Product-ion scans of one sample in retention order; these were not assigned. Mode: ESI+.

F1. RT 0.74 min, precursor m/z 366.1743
181.0884	100
178.9965	88
120.0732	82
299.1312	81
216.0448	79
277.0678	78
215.1834	75
234.0869	75
151.0399	74
211.0814	72
303.1479	71
183.1225	69
193.0154	69
321.2180	69
324.0842	69
144.0524	66
153.0013	65
211.0438	65

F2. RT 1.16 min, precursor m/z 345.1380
183.1001	100
163.0742	38
105.0306	28
157.0834	23
185.0150	21
139.0463	17
253.1402	17
249.0376	17
219.0940	16
105.0576	15
195.1040	15
251.1131	14
167.0648	14
149.8665	14
215.0345	13
47.0571	13
110.0334	13
198.9896	13

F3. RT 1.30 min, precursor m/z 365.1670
347.1961	100
183.1024	85
263.0560	65
307.2260	60
181.0535	56
251.1067	56
321.3832	53
142.0710	52
349.1367	52
244.9062	51
123.0416	50
287.0730	50
197.1369	49
223.1194	49
208.1073	48
235.1314	48
273.1130	48
286.0463	48

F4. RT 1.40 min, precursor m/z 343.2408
183.0986	100
184.1037	19
105.0323	18
163.0752	14
223.0923	12
295.1856	11
83.8842	10
153.0627	8
164.0759	8
185.0918	8
157.0792	8
225.1051	8
204.0112	8
209.0839	8
249.1883	8
185.0166	8
221.0363	8
108.9410	8

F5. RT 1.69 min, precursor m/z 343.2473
183.0974	100
181.0815	15
184.1004	14
105.0329	13
163.0720	12
149.0959	11
183.0310	11
205.9958	10
326.2823	10
120.9945	10
195.0597	9
227.0007	9
199.0935	9
185.1030	9
275.0259	9
213.0708	8
123.0351	8
50.0709	8

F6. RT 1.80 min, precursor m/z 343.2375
183.0999	100
105.0340	19
181.0840	11
184.1046	9
138.9548	8
216.0622	8
233.0838	8
105.0494	8
69.9447	7
151.0349	7
154.0656	7
233.0413	7
158.9865	6
183.0578	6
225.0364	6
81.9089	6
94.1000	6
261.9252	6

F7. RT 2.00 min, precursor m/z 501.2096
470.4816	100
206.0497	84
296.1358	84
181.0993	75
272.1246	75
295.1179	75
341.0797	75
395.4873	73
283.1156	72
295.0027	72
130.1264	70
51.0479	69
342.1161	69
299.1391	67
311.1455	67
339.2495	67
239.0505	66
261.1164	66

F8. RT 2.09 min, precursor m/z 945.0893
674.9662	100
725.5648	93
721.4355	84
357.8179	82
511.1406	82
669.1512	82
750.8658	77
697.9839	74
665.1757	70
467.1797	67
612.4636	67
570.0454	66
596.5302	66
645.0868	66
642.0600	64
808.0963	64
821.0704	64
113.9942	62

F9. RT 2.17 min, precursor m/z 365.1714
181.0846	100
205.0828	58
209.0788	45
152.9544	30
215.0636	30
176.9404	28
158.9238	27
173.1388	27
269.2228	27
125.0201	26
157.0417	26
279.1069	26
211.0321	25
303.0818	25
139.0530	24
167.0722	24
153.0627	24
185.0839	24

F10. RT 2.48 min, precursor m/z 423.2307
223.0930	100
225.1109	90
224.0959	19
157.0292	12
136.0563	11
207.1044	11
241.1057	11
160.1872	10
201.0988	10
249.1065	10
131.0672	10
182.1387	10
188.1125	10
232.9501	10
84.9053	9
188.0689	9
207.0625	9
312.0511	9

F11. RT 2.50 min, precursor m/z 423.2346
223.0940	100
225.1099	74
224.0977	31
161.0541	14
183.0576	13
207.1007	13
119.0554	13
226.1129	12
110.0667	11
185.0865	10
145.0611	10
151.0421	10
76.9802	10
125.0547	10
191.0833	10
218.2451	10
379.1147	10
122.9930	9

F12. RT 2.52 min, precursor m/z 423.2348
223.0948	100
226.1134	24
224.0964	24
225.1090	23
205.0874	14
405.1716	13
175.2277	12
86.0783	11
308.2094	11
391.1416	11
283.0562	11
125.0525	11
128.0455	11
153.9840	11
123.0432	11
124.9947	10
181.0806	10
265.1026	10

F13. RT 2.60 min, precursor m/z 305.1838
137.0598	100
122.0356	70
153.0698	21
94.0424	21
152.0624	21
181.0679	19
123.0439	14
103.0548	12
169.0593	11
165.0694	11
213.0920	10
124.0718	9
198.0672	9
138.0680	9
158.0753	8
198.0931	8
90.9081	8
213.0592	8

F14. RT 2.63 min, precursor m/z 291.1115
123.0441	100
139.0388	76
147.0440	41
119.0484	31
143.0477	24
124.0490	23
137.0231	22
161.0598	18
115.0528	17
176.9035	15
167.0703	15
207.0614	14
158.1177	14
145.0924	14
135.0748	13
179.0737	13
190.0542	13
152.0606	12

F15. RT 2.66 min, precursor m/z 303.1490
137.0599	100
122.0367	50
138.0650	21
123.0414	15
94.0424	14
152.0623	14
181.0645	13
153.0686	12
141.0722	11
165.0741	11
169.0628	9
198.0573	8
258.0902	7
213.0880	7
103.0555	6
170.0702	6
107.0453	5
107.0625	5

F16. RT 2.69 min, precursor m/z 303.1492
137.0597	100
122.0363	38
152.0616	24
153.0681	24
181.0635	17
213.0913	11
94.0402	10
123.0408	10
197.0583	9
169.0682	8
138.0610	8
107.0521	7
167.0674	7
135.0484	6
195.0735	6
211.0736	6
170.0711	5
242.0900	5

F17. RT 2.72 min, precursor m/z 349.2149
153.0550	100
185.0810	81
154.0621	74
125.0591	60
139.0394	45
110.0353	24
170.0562	19
155.0645	16
127.0389	15
111.0457	14
155.0381	9
140.0430	9
186.0836	8
193.0447	8
149.0239	8
233.0926	8
156.0463	7
96.0154	7

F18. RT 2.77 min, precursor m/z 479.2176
182.0568	100
153.0535	94
209.0805	92
194.0582	91
197.0798	82
167.0699	76
178.0616	71
185.0811	63
227.0930	46
179.0345	42
166.0641	40
170.0596	33
251.1229	33
179.0621	33
195.0639	33
263.0914	33
221.0815	30
177.0551	30

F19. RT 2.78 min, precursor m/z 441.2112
265.1468	100
425.2072	85
137.0565	79
251.1310	75
171.0311	72
225.1139	67
215.1232	66
164.0789	65
185.0920	64
145.0779	63
46.9862	61
183.1115	61
319.1412	61
170.0702	60
226.0487	60
439.2093	60
105.0677	59
159.1172	59

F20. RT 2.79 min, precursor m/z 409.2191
209.0802	100
391.1862	87
407.1686	66
407.2318	66
210.0826	46
151.0423	44
191.1026	42
111.9670	41
126.8826	41
174.0531	41
175.0521	41
225.1149	40
268.1112	40
392.1925	40
191.0009	40
199.2475	40
125.0570	39
185.0892	39

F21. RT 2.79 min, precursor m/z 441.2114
241.1433	100
237.1052	51
209.0736	48
223.0866	45
267.1255	43
247.0799	40
187.1156	39
171.0752	39
190.1170	39
193.0814	38
229.0110	38
281.1346	38
161.0390	37
121.0774	37
65.9052	36
273.0471	36
293.1147	36
122.0509	34

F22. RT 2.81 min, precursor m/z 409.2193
278.1651	100
241.1428	94
223.0921	73
136.0599	64
211.0667	61
336.1545	54
141.0256	53
215.0140	53
316.1959	53
203.1259	52
202.1182	51
257.0083	51
258.1481	51
152.0433	50
106.0627	47
112.9920	47
321.1443	47
196.1135	46

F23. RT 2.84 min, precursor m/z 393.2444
167.0719	100
193.0882	83
311.9072	83
180.0915	79
257.0689	79
163.1150	76
185.0893	75
249.1348	75
251.0877	75
256.1324	75
123.0879	74
205.0776	74
166.0692	72
168.0998	72
221.0716	72
305.1347	71
121.1213	70
122.0795	70

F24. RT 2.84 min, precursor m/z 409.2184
124.0401	100
209.0762	87
394.1989	72
223.1408	56
270.1678	44
168.0741	40
175.9314	38
223.1015	38
162.9195	38
149.0618	37
151.0886	36
173.0959	36
226.0637	36
107.9986	35
132.0618	35
137.0905	35
182.1018	35
192.1140	35

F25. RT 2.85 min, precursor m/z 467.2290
283.1500	100
281.1381	73
251.1268	53
449.1715	35
124.0738	33
284.1565	29
265.1430	27
283.1170	22
281.0920	22
225.1056	20
389.2055	20
219.0244	20
245.1210	20
119.0533	20
252.1206	20
172.0720	19
234.0831	19
287.1182	19

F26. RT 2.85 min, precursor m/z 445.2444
265.1443	100
175.0753	55
193.0874	52
119.0846	41
199.1113	41
159.0799	41
247.1341	38
105.0707	33
145.0995	32
143.0854	31
161.0938	30
131.0872	27
123.0829	26
201.1233	26
147.0796	25
111.0422	23
141.0686	22
187.1103	21

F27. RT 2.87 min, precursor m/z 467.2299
283.1552	100
281.1352	54
279.1239	36
265.1405	28
267.1605	21
282.1339	19
157.0842	19
449.1895	18
103.0414	15
221.0865	15
149.0352	15
123.0492	15
355.0322	15
219.0654	14
465.2217	14
73.9470	13
172.0834	13
179.0364	13

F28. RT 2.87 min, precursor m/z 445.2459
265.1452	100
175.0731	34
193.0860	28
105.0684	27
247.1355	23
199.1101	23
147.0795	20
159.0793	19
161.0959	16
217.1205	15
119.0845	15
133.0665	15
145.0991	14
211.1131	13
133.1009	13
266.1483	13
117.0690	13
158.0716	12

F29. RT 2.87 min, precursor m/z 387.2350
207.1379	100
149.0974	87
95.0856	49
123.0815	48
189.1284	42
119.0832	26
161.1317	25
174.1082	22
107.0831	21
147.1208	19
179.1429	19
385.2179	17
105.0729	17
109.0656	17
121.1023	16
384.2084	14
143.1492	14
156.0897	14

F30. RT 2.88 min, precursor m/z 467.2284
283.1508	100
281.1353	39
279.1243	34
234.0888	28
185.0407	25
265.1400	23
284.1510	20
172.9533	19
282.1364	19
237.1102	18
209.0823	17
123.0829	17
232.0692	16
307.1810	15
181.0493	15
267.1143	13
239.1309	13
340.1334	13

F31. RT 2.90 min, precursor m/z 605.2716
205.0473	100
265.1459	97
283.1454	79
193.0860	70
281.1339	63
145.1039	59
351.1717	57
267.1536	53
412.1914	53
73.0639	52
135.0471	52
285.1460	52
177.1311	51
201.0963	51
357.1000	51
221.0866	50
272.0824	50
203.0921	49

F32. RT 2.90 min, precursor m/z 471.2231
283.1508	100
234.0841	37
283.1162	28
266.1429	28
284.1573	26
468.1959	25
219.0623	24
265.1407	24
185.0461	21
340.1479	21
469.2173	20
440.1746	17
280.1179	17
179.0813	16
259.0719	16
149.0643	16
120.0492	15
286.1642	15

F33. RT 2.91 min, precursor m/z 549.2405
387.1455	100
365.1350	91
323.1579	80
190.0588	75
120.0797	71
189.0535	67
291.1115	64
309.1290	62
293.1143	61
388.1497	51
249.1180	50
289.1065	50
265.1061	49
355.1447	49
188.0500	48
293.1400	48
190.0816	46
168.9519	46

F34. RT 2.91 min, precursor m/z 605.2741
265.1393	100
365.1216	100
325.1109	90
305.1360	89
244.0824	83
307.1114	83
341.1572	82
343.2105	80
417.1192	79
350.0329	76
176.0980	73
277.1074	73
319.1237	73
145.0972	71
295.1753	71
278.1312	70
149.0985	69
175.0800	68

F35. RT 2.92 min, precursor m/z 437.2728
251.1227	100
253.1433	99
209.0839	84
249.1112	76
151.0360	71
250.0769	70
281.1339	70
434.1895	68
182.0557	67
252.1337	67
141.9692	62
267.1259	60
239.0385	59
151.1107	57
162.1008	57
349.2037	57
81.0276	56
179.0337	56

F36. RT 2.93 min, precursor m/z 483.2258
481.2591	100
283.1504	69
281.1380	40
295.1120	38
295.1551	38
290.1576	33
137.0634	32
251.0620	32
282.1565	32
223.0928	30
151.0765	26
297.1129	26
167.0718	24
194.0716	24
455.8294	24
184.0803	24
185.0692	23
267.1211	23

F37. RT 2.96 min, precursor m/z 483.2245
481.2619	100
137.0613	50
265.1429	46
283.1538	35
239.1161	30
251.1331	30
267.1541	28
136.0786	25
281.1573	24
181.0534	21
225.1129	21
122.0354	20
265.0875	20
297.1561	20
281.1363	19
140.0458	18
299.1525	18
179.0417	18

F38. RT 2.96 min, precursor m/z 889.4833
265.1435	100
266.1465	28
247.1312	25
193.0874	19
111.0441	18
201.1301	16
153.0923	14
181.0443	14
341.1939	13
307.1634	13
173.0971	11
211.1117	11
610.1183	11
431.1906	10
143.0921	10
467.1950	10
318.1262	10
173.1378	10

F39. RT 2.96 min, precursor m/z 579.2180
266.1476	100
323.1489	97
249.1128	94
265.1441	86
337.0951	82
279.1218	80
319.1331	78
365.1315	74
353.1837	72
399.1944	69
322.1228	68
307.1286	66
281.1396	64
305.1365	59
283.1491	55
321.1370	55
355.1297	55
297.1758	54

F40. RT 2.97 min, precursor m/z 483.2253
481.2634	100
265.0862	33
137.0589	33
283.1483	26
225.1091	21
239.0660	15
281.1334	15
181.0454	13
239.1205	12
249.1201	12
323.1552	11
253.1527	11
116.9270	11
271.1060	10
265.1398	10
203.0749	10
209.0550	10
244.1102	10

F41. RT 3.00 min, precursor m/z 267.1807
115.0538	100
144.0564	72
129.0694	68
117.0703	60
141.0695	45
128.0611	45
187.0779	45
159.0786	44
172.0480	43
173.0579	42
116.0590	41
167.0703	38
145.0639	35
171.0413	33
142.0798	31
148.0488	30
171.0830	28
157.0687	27

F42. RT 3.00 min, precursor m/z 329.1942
107.0489	100
145.0630	41
173.0589	35
149.0629	29
108.0538	28
144.0565	26
115.0533	25
152.0614	25
175.0401	25
163.0795	23
147.0437	22
171.0260	18
239.1370	17
59.9704	16
121.0615	16
167.0934	16
181.0672	16
137.0636	16

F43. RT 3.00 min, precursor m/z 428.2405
184.0737	100
125.0014	39
186.0704	27
107.0534	25
259.1777	21
157.0555	20
410.1894	18
426.2174	17
156.8127	16
110.1023	16
189.0877	16
233.1119	16
111.1313	15
159.0744	15
227.1116	15
269.1546	15
332.1201	15
123.0807	15

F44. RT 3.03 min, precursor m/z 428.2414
184.0743	100
125.0011	28
154.1225	15
173.0966	13
267.1584	13
172.1314	13
233.1203	12
173.1363	11
159.0743	11
146.0713	11
129.0704	10
245.1465	10
189.1095	10
197.1221	10
155.1230	9
166.0614	9
175.0753	9
104.1085	9

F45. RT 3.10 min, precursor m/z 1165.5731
249.1132	100
250.1162	15
267.1229	13
251.1230	5
237.1107	4
189.0908	3
417.1566	3
219.1001	3
233.1186	3
268.1235	2
187.0773	2
159.0801	2
411.1710	1
220.1088	1
584.1886	1
252.1267	1
606.2205	1
619.1895	1

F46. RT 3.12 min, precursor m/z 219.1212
115.0555	100
174.0672	57
131.0486	56
189.0913	55
128.0626	53
145.0670	45
103.0559	40
116.0605	37
173.0601	36
186.0689	30
139.0491	28
129.0695	27
127.0540	26
158.0735	24
162.0274	21
144.0598	19
169.0615	19
146.0775	18

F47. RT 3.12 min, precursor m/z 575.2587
167.0696	100
417.1524	54
181.0491	41
231.0595	40
312.1463	31
173.0570	30
211.0738	30
369.2143	30
175.1175	27
572.1839	26
385.0862	26
195.0316	22
387.1401	21
274.1412	21
183.0578	20
292.1017	20
133.1012	19
321.1322	19

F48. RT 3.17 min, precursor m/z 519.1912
206.0527	100
265.1454	92
291.1176	80
321.1277	75
167.0393	72
280.1224	69
265.1057	67
267.1607	67
277.1029	63
365.0783	63
278.1045	59
357.1484	59
160.0390	55
281.1369	55
220.1194	55
242.1011	55
362.1149	55
295.0808	52

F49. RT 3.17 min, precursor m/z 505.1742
181.0505	100
265.1386	53
267.1564	46
265.1013	43
281.1330	42
165.0936	34
365.0933	27
254.1599	26
263.1196	26
61.9968	24
490.2944	23
211.0899	21
251.1227	21
276.1469	21
278.1443	21
308.1492	21
268.1537	20
260.0811	20

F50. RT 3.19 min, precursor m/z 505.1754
265.1413	100
181.0502	56
220.0407	37
291.1118	34
267.1511	32
323.1458	30
177.1655	27
182.0665	26
489.2326	25
342.2601	25
168.0768	25
384.0018	24
198.1127	23
151.0767	23
303.0995	23
121.0667	23
139.0605	23
167.0982	23

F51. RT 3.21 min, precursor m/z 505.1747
265.1417	100
265.0997	86
267.1515	79
261.1118	65
181.0518	61
324.0985	54
263.1244	53
293.1374	49
365.0890	49
281.1328	46
162.0313	45
155.0546	41
299.0727	39
201.0822	39
121.1093	37
291.0356	36
173.9852	35
176.0608	35

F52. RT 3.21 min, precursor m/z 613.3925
181.0474	100
369.2172	52
353.1653	46
351.1766	43
151.0383	41
323.1458	38
369.1934	37
353.1969	36
167.0682	35
303.0492	32
297.1645	32
97.0609	31
365.1880	31
237.1454	30
304.0522	29
367.1697	27
369.2420	27
611.3181	26

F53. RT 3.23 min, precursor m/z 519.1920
267.1590	100
181.0489	66
291.1180	58
279.1240	56
256.1018	55
291.0431	50
151.0427	45
321.1802	40
469.2149	39
251.1235	38
305.0446	37
323.1532	36
501.1017	35
121.0076	34
257.1693	34
292.1221	33
153.0524	32
121.0426	32

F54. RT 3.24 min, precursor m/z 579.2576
167.0695	100
267.1560	47
181.0505	37
335.1529	36
339.1769	29
387.1452	26
168.0717	26
417.1474	25
307.1527	24
173.0588	21
337.1584	20
369.1253	19
365.1466	17
155.0595	17
233.0813	17
117.0688	17
165.0893	17
353.1951	15

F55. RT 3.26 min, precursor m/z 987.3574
505.1312	100
506.1355	35
181.0506	17
182.0513	9
507.1357	8
343.1049	5
249.1152	4
325.0850	4
533.1582	4
220.0352	4
475.1176	4
365.0816	4
137.0603	4
317.1743	4
337.0815	4
476.1264	4
477.1248	4
487.1340	3

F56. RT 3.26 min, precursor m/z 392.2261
260.1514	100
172.0640	22
160.0612	20
167.0685	18
177.0932	18
181.0446	17
188.0580	13
242.1400	12
161.0621	10
261.1548	10
151.0733	10
181.0624	10
208.0529	9
173.0627	9
189.0689	9
187.0805	9
162.0907	8
119.0816	8

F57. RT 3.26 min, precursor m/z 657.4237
181.0498	100
151.0404	60
182.0541	24
153.0529	24
189.0916	17
655.2728	16
219.1003	16
317.1552	16
499.1861	15
163.0719	15
267.1187	15
367.1736	14
239.1277	14
376.7185	13
497.1837	12
127.0399	12
155.1140	12
191.0726	12

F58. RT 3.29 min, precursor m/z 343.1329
181.0491	100
137.0594	80
122.0366	56
140.0497	35
153.0548	31
175.0747	19
138.0638	19
184.0359	17
110.0400	17
153.0948	17
115.0534	16
93.0364	15
185.1163	15
163.0786	14
183.0837	14
105.0322	14
169.0643	14
94.0401	13

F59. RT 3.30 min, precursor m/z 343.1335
137.0595	100
122.0370	63
181.0500	59
103.0557	28
140.0482	20
185.1144	17
94.0410	17
163.0736	15
235.1080	14
145.0687	13
128.0617	12
108.0195	12
105.0356	10
247.1301	10
125.0228	10
131.0485	9
115.0553	9
117.0686	9

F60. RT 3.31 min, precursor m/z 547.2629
267.1563	100
138.0655	21
167.0738	20
137.0619	19
181.0451	18
349.1590	18
305.1357	18
157.0592	14
92.9040	14
383.1975	14
255.0928	13
125.0237	13
451.1752	13
176.0634	12
206.1698	12
174.0709	12
50.0498	12
172.1016	12

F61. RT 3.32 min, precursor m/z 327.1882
122.0364	100
103.0528	83
137.0578	70
163.0754	62
115.0572	57
151.0788	38
123.0417	33
145.0631	32
91.0551	31
251.0707	31
165.0691	30
153.0897	28
157.0609	28
131.0471	27
146.0737	26
207.0730	26
117.0700	24
129.0674	24

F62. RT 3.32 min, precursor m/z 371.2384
133.1018	100
137.0961	51
122.0722	48
105.0690	24
149.1326	22
135.0797	21
107.0862	21
191.1426	18
119.0829	17
173.1321	17
109.1005	15
107.0481	15
121.1012	15
117.0688	14
91.0556	13
192.1464	11
123.0798	10
138.1010	10

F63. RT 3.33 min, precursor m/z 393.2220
149.0245	100
103.0574	90
222.1077	63
139.0087	61
167.0721	61
185.1043	61
174.0611	60
138.0304	59
135.0770	58
136.0458	58
168.9931	56
201.1046	56
228.1434	56
347.1553	56
123.0827	55
134.0666	53
168.8484	53
336.2166	52

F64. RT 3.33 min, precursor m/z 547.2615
285.1295	100
286.1319	20
218.0580	9
267.1551	8
545.2941	8
283.1136	6
287.1390	6
319.1046	6
149.0642	6
307.1489	5
257.0886	5
175.0568	5
305.1356	5
227.0548	4
351.1460	4
196.1804	4
70.0362	4
109.0655	4

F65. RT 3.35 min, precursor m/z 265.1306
173.0584	100
190.0620	97
115.0543	94
156.0564	54
128.0633	54
171.1038	41
217.0846	40
117.0712	35
175.0391	32
147.0428	32
145.0651	31
227.1285	25
116.0614	23
103.0562	23
144.0590	22
130.0389	22
102.0451	21
191.0676	21

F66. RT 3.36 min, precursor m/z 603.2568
185.0413	100
440.1435	92
441.1476	86
181.0500	83
285.1364	75
331.1183	61
339.1659	59
341.1886	58
341.1598	57
319.1159	54
425.1211	52
338.1652	51
183.0481	51
340.1828	49
182.0554	45
205.0885	44
167.0997	42
334.0510	41

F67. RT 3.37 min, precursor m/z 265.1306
115.0554	100
190.0627	84
156.0574	51
173.0588	50
147.0445	47
217.0859	39
145.0656	36
117.0702	36
128.0617	32
127.0540	26
102.0462	25
202.0623	25
175.0399	22
104.0608	20
103.0542	19
130.0427	16
157.0614	15
131.0476	15

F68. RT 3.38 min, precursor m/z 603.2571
441.1484	100
167.0714	69
181.0497	52
185.0388	49
425.1203	43
291.1187	40
440.1460	40
285.1313	38
341.1664	36
307.1567	35
365.1459	29
165.0552	28
339.1829	27
154.0584	26
315.0973	25
369.1421	25
140.0495	24
205.0922	24

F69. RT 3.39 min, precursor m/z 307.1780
131.0462	100
151.0741	91
305.1302	90
177.1126	80
189.0385	78
249.9958	74
156.0931	73
165.0654	72
208.1391	68
153.0234	66
210.1089	66
279.0474	66
289.1858	66
181.0697	65
225.0426	65
117.0699	63
158.0678	63
231.0604	63

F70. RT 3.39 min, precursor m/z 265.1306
115.0534	100
190.0639	84
145.0643	65
156.0576	52
117.0687	31
217.0848	28
147.0463	28
128.0625	27
173.0615	26
218.0885	25
102.0420	24
205.0825	24
105.0687	22
144.0559	22
147.1027	22
174.0671	22
155.0620	20
147.0838	19

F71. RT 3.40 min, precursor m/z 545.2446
307.1505	100
181.0522	45
305.1312	43
265.1374	33
149.0643	32
307.1094	23
268.1572	23
221.1537	21
263.1198	20
278.1645	20
308.1541	19
377.1509	19
291.1228	19
246.1123	18
383.1597	18
116.0630	17
235.1730	16
411.1786	16

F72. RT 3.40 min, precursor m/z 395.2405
167.0697	100
181.0503	33
393.1834	30
211.0683	30
152.9915	28
177.1001	26
375.1716	25
169.0518	24
147.0681	24
226.1536	24
119.0838	23
197.0561	22
111.0831	22
128.9429	22
147.1043	22
153.0530	22
341.0618	22
121.0995	22

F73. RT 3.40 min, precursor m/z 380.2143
248.1379	100
150.0651	49
149.0589	33
249.1428	14
151.0716	14
225.0843	10
179.0739	9
121.1017	8
162.0663	8
319.1849	8
247.1209	8
91.9520	7
150.1004	7
168.0768	7
195.0986	7
246.1123	7
108.0277	6
198.0959	6

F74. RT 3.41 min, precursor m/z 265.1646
115.0540	100
217.0854	44
128.0609	35
145.0643	34
190.0633	34
116.0587	27
156.0576	25
149.0953	23
102.0447	21
121.0645	20
105.0706	18
191.1021	18
169.0722	18
130.0403	17
127.0554	16
141.0693	16
157.0619	16
91.0533	16

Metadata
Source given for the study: LapTop
Instrument: maXis
Study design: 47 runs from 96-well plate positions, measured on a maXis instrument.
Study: LapTop v2
Accession: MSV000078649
